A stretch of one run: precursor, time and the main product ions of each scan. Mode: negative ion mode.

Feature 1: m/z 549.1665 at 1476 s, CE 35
208.1111	2
211.0273	2
340.9100	12
369.3762	7
383.0605	1
383.9645	2
393.3000	4
403.1505	2
425.0480	4
443.0182	11
445.2136	1
451.3538	1
465.0150	5
467.8793	1
481.3576	2
503.2303	100
505.2831	3
513.7318	1
531.2044	4

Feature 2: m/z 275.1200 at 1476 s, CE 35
136.9652	2
138.0926	2
154.0312	100
163.9738	4
190.0515	3
208.0099	14
213.0998	4
217.0905	3
228.9322	5
230.8727	3
232.0382	1
241.2332	1
247.2525	1
257.1005	8

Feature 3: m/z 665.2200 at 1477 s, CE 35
272.8444	10
280.7975	19
317.9684	14
334.9689	7
341.0159	20
365.1821	7
382.9842	21
398.0403	40
403.7233	8
408.1368	8
414.4445	8
425.2765	17
440.2141	7
442.7983	17
503.3364	17
528.4208	14
536.3611	8
545.2527	12
587.3226	24
591.9461	7
601.0031	12
602.1569	48
604.9447	53
609.2474	100
629.0408	56
630.4386	14
647.3275	33

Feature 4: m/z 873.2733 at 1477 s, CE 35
525.7122	74
692.2849	36
707.6690	43
783.3829	46
831.5273	66
854.7576	100
855.5412	60

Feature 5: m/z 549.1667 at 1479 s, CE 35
161.0696	1
304.8692	4
341.1666	4
345.8942	2
369.2432	1
384.1583	2
386.0509	2
401.0828	2
420.7999	1
434.9719	2
443.0974	4
457.1169	1
459.1307	4
465.2332	1
481.3065	1
489.7426	1
501.1194	1
503.1323	100
504.3517	1
505.2048	4
513.0444	9
530.3634	6

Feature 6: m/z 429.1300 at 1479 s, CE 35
135.0372	100
272.0620	4
291.9283	1
323.7901	2
327.3130	1
339.2108	8
357.1709	6
361.9077	3
369.2240	6
371.3194	2
381.9118	2
383.2317	37
383.8525	5
385.2102	20
395.0353	7
405.4163	2
411.2870	9

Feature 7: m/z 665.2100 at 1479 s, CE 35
208.1514	16
263.0126	39
328.2091	20
368.9649	31
377.3376	25
397.0710	21
398.2402	36
421.1937	31
425.3173	21
438.8624	100
456.3842	47
474.4261	47
485.1749	73
503.1142	47
512.7911	71
553.5269	56
567.1020	84
571.1966	62
577.2385	22
621.4153	84
629.2796	57
633.8115	42
642.6440	17
644.1028	15
647.0227	14
647.7347	38

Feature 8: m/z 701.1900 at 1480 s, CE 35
221.1382	6
262.9349	2
383.1714	11
390.3813	2
424.9266	4
443.1196	5
461.1840	10
473.5655	8
502.9352	28
535.9355	8
545.0725	6
556.2995	6
561.4532	4
584.6672	27
586.5444	5
587.4138	13
612.4232	4
616.8208	19
629.7153	11
643.0091	9
647.3615	7
652.9863	11
665.1612	100
683.1755	5
684.8063	4

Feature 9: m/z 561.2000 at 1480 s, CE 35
306.1910	26
388.2873	9
395.0877	5
430.3281	20
492.9575	41
513.2161	13
516.9666	34
525.4415	21
541.2998	6
543.1318	100

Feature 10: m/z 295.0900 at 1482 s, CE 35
180.2071	4
248.9023	1
251.0668	1
259.1288	1
277.0635	100

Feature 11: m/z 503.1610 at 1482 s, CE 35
262.9596	22
270.2058	12
293.3127	32
303.9109	8
315.3103	11
323.0978	47
337.8441	18
340.9201	17
366.3134	23
369.0689	16
375.0773	22
387.2722	17
398.2050	8
405.2185	21
413.1953	16
425.0213	26
443.2422	42
444.9554	13
456.8415	30
458.8844	14
459.5181	10
465.2931	13
467.1445	34
468.3058	13
484.1555	17
485.1339	100
485.8201	11
486.5187	18

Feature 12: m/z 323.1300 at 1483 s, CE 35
89.0582	18
113.8963	7
125.0871	8
143.0427	61
161.1347	39
174.0294	74
177.0030	3
179.0817	100
211.0737	2
225.2464	12
229.1796	7
232.9315	7
234.0251	14
235.1157	23
249.2246	14
250.8442	8
252.1476	10
262.9409	19
265.1827	7
276.1059	3
276.9163	14
279.2513	36
284.9199	7
287.2207	10
305.0587	47

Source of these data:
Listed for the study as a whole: food metagenome, blank sample
Mass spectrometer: LTQ-FT (Thermo Fisher Scientific)
Sample: food: Pork sausage Vienna; organism: food metagenome
Title: Untargeted metabolome analysis of foods using LC-MS (1)
